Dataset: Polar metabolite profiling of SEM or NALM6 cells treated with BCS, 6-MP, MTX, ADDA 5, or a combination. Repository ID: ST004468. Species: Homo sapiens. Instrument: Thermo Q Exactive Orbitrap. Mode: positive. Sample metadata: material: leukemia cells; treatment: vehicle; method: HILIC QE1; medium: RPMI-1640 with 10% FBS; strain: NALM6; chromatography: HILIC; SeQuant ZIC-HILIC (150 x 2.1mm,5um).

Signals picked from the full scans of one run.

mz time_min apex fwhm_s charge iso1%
124.112 9.21 9.6e4 18 - -
101.066 9.21 9.5e4 18 - -
167.068 9.23 6.8e5 18 - -
273.119 9.23 4.7e5 14 - -
205.082 9.23 4.4e5 24 - -
114.091 9.23 3.8e5 39 - -
315.058 9.23 3.3e5 11 - -
248.123 9.23 3.2e5 35 - -
228.050 9.23 1.8e5 32 - -
72.044 9.23 1.7e5 21 - -
397.165 9.23 1.5e5 27 - -
277.150 9.23 1.5e5 13 - -
128.070 9.23 1.1e5 13 - -
307.113 9.23 1.1e5 13 - -
238.082 9.23 1.0e5 14 - -
176.082 9.23 9.4e4 23 - -
420.318 9.23 9.2e4 18 - -
166.076 9.26 8.1e5 14 - -
773.151 9.26 6.9e5 6 - -
405.009 9.26 4.3e5 14 - -
166.080 9.26 3.1e5 27 - -
310.112 9.26 2.9e5 18 - -
422.035 9.26 2.6e5 14 - -
366.083 9.26 2.4e5 8 - -
610.092 9.26 2.2e5 14 - -
166.012 9.26 2.1e5 18 - -
194.117 9.26 1.7e5 40 - -
103.039 9.26 1.4e5 11 - -
260.052 9.26 1.2e5 8 - -
246.060 9.26 1.2e5 102 - -
132.102 9.26 1.1e5 81 - -
117.066 9.26 8.7e4 14 - -
199.071 9.26 8.6e4 11 - -
354.227 9.26 8.2e4 16 - -
450.018 9.31 1.3e5 13 - -
381.171 9.31 1.0e5 24 - -
174.127 9.31 9.8e4 75 - -
203.062 9.31 9.2e4 86 - -
138.055 9.34 9.4e5 16 1 13
351.103 9.34 3.3e5 24 - -
